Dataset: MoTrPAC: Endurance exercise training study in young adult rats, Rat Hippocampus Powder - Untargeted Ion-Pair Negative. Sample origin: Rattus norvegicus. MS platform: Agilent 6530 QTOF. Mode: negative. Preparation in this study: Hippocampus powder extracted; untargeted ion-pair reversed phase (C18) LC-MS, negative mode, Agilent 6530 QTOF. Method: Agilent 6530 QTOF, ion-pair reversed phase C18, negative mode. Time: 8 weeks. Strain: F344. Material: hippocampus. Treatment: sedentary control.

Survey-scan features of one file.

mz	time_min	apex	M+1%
873.064	11.36	1.4e4	26
1149.976	11.36	7.0e3	31
895.045	11.38	1.5e4	30
1064.999	11.38	8.1e3	37
982.991	11.44	2.9e5	20
980.017	11.44	2.7e5	22
955.972	11.44	1.2e4	-
1033.987	11.44	7.1e3	-
372.214	11.54	6.6e3	21
212.979	11.68	6.7e3	-
402.297	11.89	1.0e4	26
399.323	11.89	1.0e4	26
339.302	11.89	6.3e3	23
356.172	13.17	7.3e3	27
514.284	13.44	6.5e3	34
473.218	13.47	2.8e4	30
59.015	13.47	8.1e3	-
558.328	13.47	7.5e3	37
448.174	13.64	1.1e4	-
277.181	13.69	6.5e3	20
537.342	13.75	8.7e3	40
542.334	13.77	5.0e5	32
539.359	13.77	4.0e5	33
61.989	13.77	1.8e5	-
1019.703	13.77	2.5e4	74
515.314	13.77	8.4e3	32
621.361	13.77	8.3e3	32
525.343	13.77	6.4e3	35
146.966	13.79	1.4e4	-
141.017	13.79	6.7e3	-
59.015	13.90	1.1e4	-
367.212	13.92	7.5e3	29
473.218	13.97	6.3e3	30
470.261	14.12	1.3e4	-
470.246	14.24	1.6e4	40
654.400	14.25	9.6e3	45
146.962	14.27	1.2e4	-
654.391	14.27	1.0e4	42
265.141	14.37	2.7e4	20
529.337	14.37	1.4e4	30
297.145	14.42	5.9e4	19
561.344	14.42	1.8e4	29
637.045	14.42	8.1e3	19
467.096	14.42	6.6e3	27
561.337	14.44	1.8e4	-
382.119	14.44	1.1e4	22
552.069	14.45	7.9e3	20
722.019	14.45	6.3e3	25
309.167	14.57	6.4e3	-
481.289	14.60	1.0e4	39
821.017	14.60	6.5e3	20
311.163	14.62	1.8e5	20
651.066	14.62	9.9e3	-
736.041	14.62	7.3e3	-
645.313	14.62	6.8e3	-
623.334	14.62	6.5e3	50
983.993	14.64	7.0e4	-
496.298	14.64	8.0e3	42
982.973	14.65	1.3e5	20
979.997	14.65	6.7e4	24
396.139	14.65	2.9e4	-
576.366	14.65	1.4e4	-
566.090	14.65	1.1e4	-
808.580	14.65	7.3e3	62
396.146	14.67	2.8e4	-
421.226	14.67	2.5e4	-
566.101	14.67	1.1e4	22
736.055	14.67	7.1e3	-
643.289	14.72	2.7e4	34
481.258	14.72	9.7e3	-
808.598	14.72	8.0e3	-
874.221	14.74	1.4e4	41
959.199	14.74	9.4e3	35
786.270	14.74	6.7e3	37
619.290	14.75	4.7e5	32
704.267	14.75	6.1e4	39
701.292	14.75	3.1e4	36
789.244	14.75	2.2e4	35
1188.564	14.75	9.2e3	64
783.295	14.75	7.3e3	28
568.268	14.77	1.4e5	33
653.246	14.77	2.8e4	31
590.250	14.77	1.1e4	34
675.228	14.77	1.1e4	44
760.206	14.77	7.6e3	37
544.278	14.79	1.0e4	35
522.304	14.79	7.2e3	25
531.273	14.80	2.2e4	30
410.131	14.84	2.5e4	-
293.157	14.84	1.4e4	11
327.165	14.84	1.2e4	-
495.102	14.84	1.0e4	21
665.045	14.84	7.6e3	22
658.368	14.84	6.7e3	34
603.352	14.85	1.0e4	-
507.235	14.87	7.0e3	39
552.289	14.89	6.7e3	28
580.074	14.90	9.3e3	-
59.010	14.90	6.6e3	-
972.297	14.92	1.2e4	48
850.406	14.92	1.1e4	53
524.239	14.93	1.8e5	31
609.210	14.93	3.3e4	34
606.237	14.93	1.7e4	37
694.182	14.93	1.3e4	35
779.153	14.93	1.0e4	32
1049.484	14.93	8.3e3	75
1091.527	14.93	6.4e3	70
864.123	14.93	6.4e3	28
629.274	14.95	4.8e4	34
626.300	14.95	3.9e4	37
483.237	14.95	1.3e4	29
714.244	14.95	6.4e3	38
606.278	14.97	3.6e4	-
1067.530	14.97	9.9e3	65
718.417	15.02	2.5e4	-
146.966	15.02	2.2e4	-
522.285	15.02	8.5e3	34
980.016	15.03	1.7e4	-
578.346	15.03	6.3e3	39
339.200	15.05	6.0e4	20
509.289	15.05	5.0e4	27
581.321	15.05	1.1e4	39
594.267	15.05	9.8e3	-
326.193	15.07	2.3e4	19
603.403	15.07	1.0e4	38
424.178	15.07	7.6e3	29
682.282	15.07	6.4e3	-
597.305	15.08	3.0e4	34
483.273	15.08	2.2e4	33
124.984	15.08	1.7e4	-
808.597	15.08	6.6e3	-
554.305	15.15	7.9e4	31
524.319	15.23	1.8e4	27
255.233	15.23	1.1e4	24
546.303	15.23	9.4e3	25
526.296	15.23	8.2e3	28
583.337	15.25	9.0e4	30
580.362	15.25	6.6e4	29
478.294	15.25	2.0e4	29
544.328	15.25	1.4e4	33
668.314	15.25	1.3e4	35
753.292	15.25	9.9e3	32
838.269	15.25	8.5e3	29
662.366	15.25	7.0e3	40
452.279	15.28	3.4e4	22
528.310	15.28	1.4e4	31
537.256	15.28	7.3e3	24
947.610	15.30	1.0e4	44
554.347	15.32	4.2e5	29
557.321	15.32	3.9e5	28
1052.653	15.32	7.4e4	59
636.350	15.32	3.3e4	34
639.324	15.32	2.8e4	34
1049.678	15.32	2.7e4	56
722.533	15.32	1.1e4	35
480.309	15.32	9.2e3	-
721.327	15.32	7.1e3	31
227.202	15.32	6.9e3	22
718.353	15.32	6.3e3	26
146.966	15.33	3.7e4	-
642.299	15.33	3.6e4	32
1137.630	15.33	2.7e4	54
727.276	15.33	1.5e4	36
812.254	15.35	2.0e4	32
897.231	15.35	1.3e4	31
550.334	15.37	1.3e4	30
982.208	15.37	9.8e3	-
281.249	15.37	8.0e3	25
1067.186	15.37	7.3e3	-
478.294	15.40	6.1e4	23
563.272	15.40	1.2e4	24
437.291	15.42	2.2e4	25
1078.669	15.42	1.2e4	57
59.015	15.42	9.2e3	-
999.642	15.42	6.8e3	57
583.337	15.43	2.0e5	29
580.362	15.43	1.6e5	31
668.314	15.43	2.6e4	37
1104.685	15.43	1.9e4	54
528.310	15.43	1.8e4	28
662.366	15.43	1.4e4	44
753.292	15.43	1.4e4	39
665.341	15.43	1.4e4	28
1189.663	15.43	8.3e3	59
838.270	15.45	1.9e4	32
923.247	15.45	1.3e4	30
253.217	15.45	1.1e4	21
633.352	15.45	6.3e3	39
848.581	15.47	2.0e4	52
1008.225	15.47	9.6e3	36
1093.202	15.47	7.8e3	33
327.233	15.48	1.2e5	24
412.211	15.48	2.8e4	30
409.236	15.48	1.9e4	33
677.455	15.48	1.0e4	38
822.568	15.48	6.9e3	50
494.214	15.48	6.9e3	21
655.473	15.48	6.5e3	47
599.321	15.52	5.3e4	30
684.298	15.52	1.0e4	30
436.284	15.55	2.7e4	-
521.261	15.55	6.7e3	23
473.283	15.57	7.4e4	31
473.189	15.57	1.2e4	26
824.583	15.57	1.1e4	54
798.566	15.57	1.0e4	51
303.234	15.58	8.4e5	24
629.456	15.58	1.7e5	44
388.211	15.58	1.3e5	24
607.474	15.58	9.2e4	45
385.236	15.58	6.3e4	25
714.434	15.58	2.3e4	43
470.215	15.58	1.8e4	26
955.678	15.58	1.7e4	73
711.459	15.58	1.7e4	47
467.240	15.58	1.3e4	-
737.488	15.58	7.4e3	56
799.412	15.58	6.4e3	43
524.300	15.60	1.8e4	30
511.305	15.63	6.7e3	20
632.255	15.65	2.2e4	32
605.456	15.65	1.3e4	49
601.419	15.65	9.9e3	45
462.299	15.67	1.8e5	29
547.277	15.67	4.0e4	26
717.232	15.67	1.9e4	32
802.210	15.67	1.5e4	32
544.302	15.67	1.3e4	29
887.187	15.67	1.2e4	32
972.165	15.67	9.9e3	30
1057.142	15.67	8.9e3	31
925.605	15.67	7.7e3	67
571.337	15.67	6.6e3	-
279.233	15.68	7.5e4	21
364.211	15.68	1.7e4	-
361.236	15.68	1.4e4	23
581.456	15.68	1.1e4	38
1142.119	15.68	6.5e3	37
567.342	15.72	7.7e3	-
543.342	15.77	7.5e3	38
585.352	15.80	3.0e4	29
582.378	15.80	1.3e4	35
670.329	15.80	6.6e3	31
59.015	15.87	6.8e3	-
389.301	15.87	6.3e3	-
996.742	15.90	9.2e3	-
1166.696	15.92	8.4e3	10
565.287	15.97	1.4e4	28
735.243	15.97	7.4e3	34
480.310	15.98	5.3e4	28
650.266	15.98	9.0e3	34
585.352	16.02	2.1e5	29
670.330	16.02	3.2e4	35
664.381	16.02	1.1e4	37
582.378	16.03	1.3e5	32
840.285	16.03	2.6e4	35
755.307	16.03	1.7e4	37
1108.715	16.03	1.4e4	59
1095.217	16.03	1.2e4	36
667.355	16.03	1.1e4	39
1193.693	16.03	8.7e3	61
778.597	16.05	3.1e4	45
925.262	16.05	2.0e4	37
1010.239	16.05	1.4e4	32
1180.194	16.05	9.0e3	34
337.236	16.07	3.2e4	22
255.233	16.08	2.7e5	17
511.473	16.08	4.5e4	35
533.455	16.08	3.3e4	36
340.211	16.08	3.3e4	19
422.214	16.08	9.9e3	23
419.239	16.08	9.1e3	26
615.459	16.08	7.3e3	40
611.368	16.13	1.2e4	39
331.265	16.20	4.4e4	23
366.226	16.20	4.4e4	22
416.242	16.20	7.2e3	25
281.249	16.22	2.9e5	22
563.505	16.22	3.9e4	44
585.487	16.22	3.7e4	41
363.252	16.22	3.5e4	25
448.230	16.22	1.3e4	25
635.502	16.22	9.0e3	49
445.255	16.22	8.6e3	27
667.489	16.22	6.9e3	40
911.764	16.27	9.6e3	-
1081.719	16.27	8.9e3	-
464.315	16.30	2.8e4	26
549.292	16.30	8.4e3	24
634.271	16.30	6.7e3	27
1166.697	16.35	8.6e3	-
996.742	16.45	9.7e3	-
741.809	16.45	9.5e3	-
470.261	16.45	9.1e3	40
571.854	16.46	6.7e3	-
826.787	16.50	8.9e3	-
656.832	16.51	7.8e3	-
1062.018	16.55	6.8e3	132
978.594	16.56	2.9e4	65
915.599	16.56	1.8e4	64
283.265	17.05	3.0e5	19
365.268	17.05	4.8e4	23
368.242	17.05	4.8e4	18
589.518	17.05	4.4e4	39
951.896	17.05	1.7e4	79
450.245	17.05	1.4e4	24
447.271	17.05	1.2e4	31
671.521	17.05	8.4e3	43
674.496	17.05	6.8e3	50
453.220	17.05	6.6e3	32
567.536	17.06	4.2e4	38
985.831	17.06	7.7e3	59
916.472	17.13	1.6e4	95
982.992	17.16	2.0e5	21
980.017	17.16	1.3e5	24
309.280	17.18	1.3e4	23
1084.033	17.20	8.2e3	79
1074.018	17.20	7.4e3	124
1063.026	17.21	1.7e4	105
